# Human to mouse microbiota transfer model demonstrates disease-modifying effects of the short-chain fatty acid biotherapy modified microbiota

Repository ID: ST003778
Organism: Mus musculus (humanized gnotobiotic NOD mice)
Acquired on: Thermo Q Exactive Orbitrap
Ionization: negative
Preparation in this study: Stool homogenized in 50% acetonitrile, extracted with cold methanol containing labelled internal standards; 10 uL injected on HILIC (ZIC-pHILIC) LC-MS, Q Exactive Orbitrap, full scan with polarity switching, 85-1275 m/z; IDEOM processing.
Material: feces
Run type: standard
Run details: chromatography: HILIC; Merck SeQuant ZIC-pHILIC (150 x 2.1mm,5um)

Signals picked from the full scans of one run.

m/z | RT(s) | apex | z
698.7397 | 869 | 3.7e4 | -
435.8448 | 869 | 3.2e4 | -
345.8788 | 869 | 3.1e4 | -
182.9229 | 870 | 6.4e4 | -
732.7422 | 870 | 4.4e4 | -
415.8454 | 870 | 4.2e4 | -
329.8822 | 870 | 4.1e4 | -
529.7968 | 870 | 3.4e4 | -
120.9488 | 870 | 3.3e4 | -
550.7893 | 871 | 7.5e4 | -
600.7622 | 871 | 6.1e4 | -
352.8938 | 871 | 5.8e4 | -
180.9262 | 872 | 1.4e5 | -
100.9972 | 872 | 4.2e4 | -
392.8544 | 872 | 4.1e4 | -
208.9347 | 873 | 9.0e4 | -
581.7821 | 873 | 5.6e4 | -
614.7647 | 873 | 3.9e4 | -
390.8443 | 873 | 3.2e4 | -
143.0713 | 873 | 3.2e4 | -
386.8381 | 873 | 3.0e4 | -
136.8628 | 874 | 1.0e5 | -
158.9441 | 874 | 5.0e4 | -
280.8735 | 874 | 4.4e4 | -
874.6800 | 874 | 3.6e4 | -
317.0303 | 874 | 3.3e4 | -
536.7876 | 874 | 3.1e4 | -
340.8716 | 874 | 3.1e4 | -
261.1374 | 875 | 6.5e4 | -
718.7633 | 875 | 4.2e4 | -
100.9785 | 875 | 3.9e4 | -
134.8946 | 875 | 3.0e4 | -
118.9516 | 876 | 8.8e4 | -
140.9337 | 876 | 3.2e4 | -
119.9469 | 876 | 3.1e4 | -
558.7753 | 877 | 4.7e4 | -
611.7575 | 877 | 4.1e4 | -
423.8310 | 877 | 3.4e4 | -
684.7402 | 877 | 3.2e4 | -
667.7461 | 877 | 3.1e4 | -
373.8575 | 877 | 3.0e4 | -
561.7840 | 878 | 5.9e4 | -
161.0092 | 879 | 3.7e4 | -
664.7396 | 879 | 3.6e4 | -
534.7903 | 879 | 3.4e4 | -
413.8333 | 879 | 3.3e4 | -
174.9090 | 879 | 3.0e4 | -
656.7534 | 880 | 6.5e4 | -
363.8602 | 880 | 3.9e4 | -
729.7332 | 880 | 3.7e4 | -
653.7449 | 880 | 3.1e4 | -
640.7801 | 881 | 4.9e4 | -
441.8163 | 882 | 4.1e4 | -
142.0509 | 882 | 3.5e4 | -
442.8538 | 883 | 4.8e4 | -
509.8134 | 883 | 3.7e4 | -
286.9223 | 883 | 3.3e4 | -
436.8412 | 884 | 7.1e4 | -
539.7953 | 884 | 5.0e4 | -
292.8966 | 884 | 3.0e4 | -
406.8599 | 885 | 6.7e4 | -
718.7535 | 885 | 3.9e4 | -
415.3481 | 885 | 3.7e4 | -
556.7782 | 885 | 3.0e4 | -
333.8822 | 886 | 1.1e5 | -
478.8315 | 886 | 6.6e4 | -
100.9925 | 888 | 4.1e4 | -
100.9739 | 888 | 3.8e4 | -
360.8517 | 888 | 3.3e4 | -
152.0023 | 889 | 4.1e4 | -
662.7627 | 889 | 3.2e4 | -
327.0573 | 889 | 3.2e4 | -
287.0650 | 891 | 9.7e4 | -
221.0932 | 891 | 5.8e4 | -
299.0198 | 891 | 3.3e4 | -
461.8136 | 891 | 3.1e4 | -
339.8988 | 892 | 3.7e4 | -
336.8893 | 893 | 9.7e4 | -
146.0458 | 894 | 3.5e4 | -
105.9359 | 897 | 4.2e4 | -
236.0152 | 898 | 4.7e4 | -
301.9873 | 899 | 3.7e4 | -
114.0196 | 899 | 3.0e4 | -
228.0812 | 900 | 1.3e5 | -
306.4278 | 900 | 4.8e4 | -
656.7496 | 900 | 4.1e4 | -
196.0228 | 901 | 1.3e5 | -
403.8529 | 901 | 3.9e4 | -
323.9689 | 901 | 3.6e4 | -
87.0451 | 903 | 6.7e4 | -
113.0244 | 904 | 4.2e4 | -
534.7904 | 904 | 3.6e4 | -
341.1084 | 905 | 7.4e4 | -
180.8129 | 907 | 3.7e4 | -
534.2557 | 908 | 5.7e4 | -
516.3302 | 909 | 5.7e4 | -
490.8575 | 909 | 3.9e4 | -
153.0194 | 909 | 1.1e5 | -
438.4625 | 909 | 3.9e4 | -
424.8865 | 909 | 3.9e4 | -
759.4208 | 909 | 3.9e4 | -
757.4219 | 909 | 3.5e4 | -
130.0703 | 909 | 3.1e4 | -
236.0773 | 909 | 3.1e4 | -
178.8152 | 910 | 8.1e4 | -
262.0122 | 910 | 5.3e4 | -
176.8173 | 910 | 5.1e4 | -
230.9260 | 911 | 4.9e4 | -
235.5758 | 912 | 1.4e5 | -
473.1616 | 912 | 1.1e5 | -
713.4738 | 912 | 1.1e5 | 1
535.2898 | 912 | 8.1e4 | 1
650.0377 | 912 | 6.2e4 | -
449.4542 | 913 | 4.2e4 | -
644.0229 | 913 | 3.2e4 | -
491.4449 | 913 | 3.1e4 | -
672.0193 | 914 | 4.3e4 | -
512.8243 | 914 | 3.7e4 | -
430.4774 | 914 | 3.0e4 | -
385.4799 | 915 | 3.8e4 | -
100.9928 | 915 | 3.8e4 | -
494.1402 | 915 | 3.5e4 | -
715.4722 | 916 | 5.3e4 | -
132.0303 | 916 | 3.5e4 | -
441.4696 | 916 | 3.0e4 | -
388.4881 | 918 | 3.5e4 | -
140.0717 | 918 | 3.2e4 | -
100.9785 | 920 | 3.5e4 | -
318.9224 | 921 | 9.2e4 | -
247.9124 | 921 | 8.0e4 | -
215.9948 | 921 | 3.6e4 | -
509.8131 | 921 | 3.1e4 | -
468.0939 | 922 | 5.5e4 | -
469.0880 | 923 | 3.3e4 | -
277.8941 | 923 | 3.1e4 | -
478.8274 | 924 | 4.0e4 | -
233.0419 | 925 | 5.0e4 | -
623.7640 | 925 | 3.2e4 | -
603.7706 | 926 | 3.4e4 | -
384.8940 | 927 | 9.2e4 | -
278.9297 | 927 | 6.9e4 | -
489.8209 | 927 | 5.3e4 | -
468.8260 | 927 | 3.3e4 | -
140.9697 | 927 | 3.1e4 | -
212.9581 | 928 | 1.1e5 | -
280.8999 | 928 | 6.8e4 | -
383.8559 | 928 | 6.2e4 | -
403.8519 | 928 | 4.7e4 | -
125.0043 | 928 | 4.6e4 | -
596.8219 | 928 | 4.0e4 | -
100.9974 | 928 | 3.7e4 | -
614.7648 | 928 | 3.4e4 | -
470.8376 | 928 | 3.2e4 | -
146.9863 | 929 | 1.3e5 | -
690.7541 | 929 | 3.3e4 | -
378.8776 | 930 | 7.9e4 | -
106.9937 | 930 | 3.3e4 | -
634.7645 | 930 | 3.2e4 | -
511.8091 | 931 | 3.0e4 | -
300.8946 | 933 | 9.0e4 | -
523.8215 | 933 | 3.6e4 | -
100.9738 | 933 | 3.4e4 | -
353.8776 | 933 | 7.9e4 | -
283.9082 | 934 | 1.0e5 | -
595.7844 | 934 | 3.1e4 | -
423.0293 | 935 | 3.9e4 | -
246.9302 | 936 | 9.0e4 | -
410.0696 | 937 | 1.4e5 | 1
368.0376 | 939 | 1.4e5 | -
418.8682 | 939 | 6.3e4 | -
206.1033 | 939 | 4.9e4 | -
296.8847 | 939 | 3.6e4 | -
592.7762 | 939 | 3.4e4 | -
172.5243 | 940 | 8.9e4 | -
268.1038 | 940 | 8.8e4 | -
390.0196 | 940 | 6.4e4 | -
468.8264 | 945 | 3.1e4 | -
100.9922 | 949 | 3.2e4 | -
287.0807 | 952 | 7.4e4 | -
250.1448 | 952 | 3.2e4 | -
433.8291 | 953 | 5.8e4 | -
363.8599 | 953 | 3.8e4 | -
547.7805 | 954 | 4.8e4 | -
392.0425 | 955 | 3.3e4 | -
227.9164 | 956 | 7.2e4 | -
486.8122 | 956 | 4.1e4 | -
581.7822 | 956 | 3.1e4 | -
622.7532 | 957 | 8.0e4 | -
104.0353 | 958 | 1.1e5 | -
137.0243 | 958 | 1.0e5 | -
422.8347 | 958 | 8.3e4 | -
299.8821 | 959 | 1.0e5 | -
330.8720 | 959 | 5.7e4 | -
322.0443 | 960 | 6.2e4 | -
308.0606 | 961 | 4.7e4 | -
229.0117 | 962 | 1.5e5 | -
100.9785 | 962 | 3.2e4 | -
413.8329 | 964 | 5.0e4 | -
288.0745 | 964 | 4.4e4 | -
309.8814 | 964 | 3.6e4 | -
100.9968 | 964 | 3.1e4 | -
578.7724 | 965 | 4.7e4 | -
516.7890 | 966 | 1.1e5 | -
532.7636 | 966 | 3.8e4 | -
589.7688 | 966 | 3.3e4 | -
558.7752 | 967 | 5.8e4 | -
449.8032 | 967 | 3.2e4 | -
631.7556 | 968 | 3.8e4 | -
289.3883 | 968 | 3.3e4 | -
363.8601 | 968 | 3.0e4 | -
475.8157 | 969 | 6.8e4 | -
370.0605 | 969 | 4.3e4 | -
513.7804 | 969 | 3.1e4 | -
359.8542 | 970 | 3.0e4 | -
567.7752 | 971 | 4.2e4 | -
259.0226 | 972 | 6.4e4 | -
134.9731 | 972 | 4.7e4 | -
167.9317 | 974 | 5.7e4 | -
206.9114 | 974 | 3.3e4 | -
611.7568 | 974 | 3.1e4 | -
463.8071 | 975 | 5.1e4 | -
722.7036 | 975 | 3.0e4 | -
442.1477 | 976 | 6.1e4 | -
728.7163 | 976 | 3.6e4 | -
569.7701 | 976 | 3.1e4 | -
483.8036 | 977 | 4.6e4 | -
156.9524 | 978 | 3.0e4 | -
533.7769 | 979 | 3.7e4 | -
162.9478 | 980 | 3.7e4 | -
94.9916 | 980 | 3.3e4 | -
552.7600 | 980 | 3.0e4 | -
239.0166 | 980 | 6.6e4 | -
706.7266 | 980 | 3.8e4 | -
360.8271 | 980 | 3.8e4 | -
628.7687 | 980 | 3.7e4 | -
325.8762 | 981 | 3.5e4 | -
188.9657 | 983 | 3.3e4 | -
572.7574 | 984 | 3.2e4 | -
466.8169 | 984 | 3.1e4 | -
260.8799 | 985 | 7.1e4 | -
326.8513 | 985 | 4.9e4 | -
555.7676 | 985 | 3.3e4 | -
100.9925 | 986 | 3.3e4 | -
656.7455 | 986 | 3.1e4 | -
514.7951 | 987 | 4.3e4 | -
172.9170 | 988 | 1.5e5 | -
138.9415 | 988 | 1.2e5 | -
502.7849 | 989 | 4.1e4 | -
427.8133 | 989 | 3.4e4 | -
432.8147 | 990 | 4.8e4 | -
491.7907 | 990 | 4.1e4 | -
95.9855 | 992 | 9.6e4 | -
360.8517 | 992 | 6.9e4 | -
342.8674 | 992 | 3.1e4 | -
404.8079 | 993 | 4.0e4 | -
342.1123 | 994 | 9.3e4 | -
220.8872 | 994 | 4.7e4 | -
323.0983 | 995 | 4.1e4 | -
145.0142 | 996 | 5.6e4 | -
243.0488 | 997 | 4.3e4 | -
119.0349 | 997 | 3.6e4 | -
221.0665 | 998 | 8.9e4 | -
192.9730 | 998 | 3.1e4 | -
161.0456 | 999 | 5.6e4 | -
111.0087 | 999 | 4.3e4 | -
309.8793 | 999 | 3.6e4 | -
363.0909 | 1000 | 9.4e4 | -
87.0086 | 1000 | 5.5e4 | -
118.9576 | 1000 | 5.4e4 | -
266.9911 | 1000 | 4.3e4 | -
226.9985 | 1001 | 1.2e5 | -
101.0243 | 1001 | 7.2e4 | -
152.9805 | 1001 | 4.6e4 | -
211.0337 | 1003 | 5.1e4 | -
182.9313 | 1004 | 1.1e5 | -
94.9869 | 1004 | 3.1e4 | -
537.2873 | 1005 | 3.5e4 | -
468.8271 | 1005 | 3.1e4 | -
210.9317 | 1006 | 4.1e4 | -
115.0037 | 1007 | 4.0e4 | -
370.8483 | 1007 | 3.6e4 | -
332.9631 | 1007 | 3.5e4 | -
139.9755 | 1008 | 1.3e5 | -
112.9855 | 1008 | 7.0e4 | -
100.9782 | 1008 | 3.0e4 | -
450.8153 | 1010 | 1.5e5 | -
603.7710 | 1010 | 4.0e4 | -
742.0676 | 1011 | 5.8e4 | 1
465.8191 | 1011 | 4.1e4 | -
282.8702 | 1011 | 3.1e4 | -
484.7987 | 1012 | 3.1e4 | -
278.8814 | 1014 | 8.9e4 | -
706.7259 | 1014 | 3.3e4 | -
312.8758 | 1014 | 3.0e4 | -
357.8428 | 1015 | 5.6e4 | -
616.7365 | 1015 | 4.3e4 | -
100.9739 | 1017 | 3.3e4 | -
94.9908 | 1017 | 3.1e4 | -
296.8738 | 1018 | 1.2e5 | -
362.0506 | 1018 | 3.3e4 | -
374.8325 | 1019 | 3.1e4 | -
160.9359 | 1021 | 3.4e4 | -
642.7494 | 1021 | 3.1e4 | -
426.7983 | 1022 | 4.7e4 | -
402.8378 | 1023 | 1.1e5 | -
566.7592 | 1023 | 3.2e4 | -
513.7808 | 1023 | 3.1e4 | -
170.9870 | 1024 | 1.2e5 | -
425.0806 | 1024 | 1.2e5 | -
462.1141 | 1024 | 5.4e4 | -
446.7944 | 1024 | 3.6e4 | -
370.8471 | 1024 | 3.4e4 | -
480.7957 | 1025 | 4.5e4 | -
200.9420 | 1026 | 1.1e5 | -
304.8598 | 1026 | 7.8e4 | -
178.9341 | 1026 | 3.6e4 | -
628.7636 | 1027 | 3.2e4 | -
380.8487 | 1028 | 5.0e4 | -
510.7720 | 1028 | 8.1e4 | -
378.8305 | 1030 | 4.5e4 | -
650.7347 | 1030 | 3.8e4 | -
639.7429 | 1032 | 3.6e4 | -
272.8889 | 1032 | 3.3e4 | -
620.7595 | 1033 | 4.1e4 | -
489.8193 | 1033 | 3.7e4 | -
289.3884 | 1033 | 3.0e4 | -
443.0566 | 1034 | 3.3e4 | -
167.9832 | 1035 | 3.4e4 | -
297.8863 | 1036 | 4.8e4 | -
520.8116 | 1036 | 3.0e4 | -
505.7936 | 1037 | 6.3e4 | -
460.7991 | 1037 | 3.7e4 | -
662.7538 | 1037 | 3.2e4 | -
316.8696 | 1038 | 1.1e5 | -
135.0299 | 1038 | 6.1e4 | -
355.8482 | 1039 | 5.6e4 | -
638.7281 | 1039 | 3.5e4 | -
455.8205 | 1040 | 7.6e4 | -
461.8129 | 1040 | 7.1e4 | -
444.7979 | 1040 | 6.0e4 | -
263.8879 | 1040 | 5.7e4 | -
586.7579 | 1040 | 3.7e4 | -
636.7357 | 1040 | 3.2e4 | -
94.9922 | 1040 | 3.2e4 | -
472.8065 | 1041 | 8.0e4 | -
656.7444 | 1041 | 3.8e4 | -
614.7632 | 1042 | 3.2e4 | -
407.8164 | 1043 | 3.8e4 | -
639.7411 | 1043 | 3.3e4 | -
173.9573 | 1044 | 7.0e4 | -
611.1442 | 1044 | 6.3e4 | -
444.8274 | 1044 | 5.1e4 | -
427.8139 | 1044 | 4.3e4 | -
692.7217 | 1044 | 3.5e4 | -
396.8228 | 1044 | 3.3e4 | -
561.7827 | 1044 | 3.2e4 | -
628.7503 | 1044 | 3.0e4 | -
449.8030 | 1045 | 3.8e4 | -
533.7769 | 1045 | 3.8e4 | -
494.7990 | 1046 | 1.1e5 | -
572.7566 | 1046 | 3.7e4 | -
417.8552 | 1048 | 5.3e4 | -
353.8768 | 1048 | 4.7e4 | -
462.8111 | 1048 | 3.1e4 | -
603.7702 | 1048 | 3.0e4 | -
452.8115 | 1049 | 9.1e4 | -
453.8296 | 1049 | 5.9e4 | -
536.7862 | 1049 | 5.3e4 | -
672.7201 | 1049 | 3.1e4 | -
399.8288 | 1050 | 7.7e4 | -
325.8762 | 1050 | 5.1e4 | -
473.8050 | 1050 | 3.5e4 | -
94.9882 | 1050 | 3.0e4 | -
428.8256 | 1051 | 1.0e5 | -
419.8262 | 1051 | 7.4e4 | -
403.8508 | 1051 | 3.9e4 | -
489.8190 | 1051 | 3.5e4 | -
611.7565 | 1051 | 3.2e4 | -
374.8318 | 1051 | 3.2e4 | -
570.7849 | 1052 | 3.7e4 | -
566.7600 | 1053 | 3.4e4 | -
391.8423 | 1053 | 1.0e5 | -
650.7358 | 1053 | 3.3e4 | -
293.8654 | 1054 | 5.7e4 | -
502.7850 | 1054 | 4.9e4 | -
553.7951 | 1054 | 4.2e4 | -
539.7942 | 1054 | 3.4e4 | -
369.8521 | 1055 | 1.4e5 | -
313.8622 | 1055 | 6.6e4 | -
329.8807 | 1055 | 3.1e4 | -
366.8436 | 1056 | 1.1e5 | -
403.8501 | 1056 | 5.3e4 | -
547.7801 | 1056 | 4.8e4 | -
544.7714 | 1056 | 4.3e4 | -
608.7487 | 1056 | 3.6e4 | -
349.8556 | 1057 | 1.5e5 | -
486.8118 | 1057 | 3.6e4 | -
706.7258 | 1057 | 3.2e4 | -
569.7708 | 1057 | 3.0e4 | -
408.8300 | 1058 | 6.7e4 | -
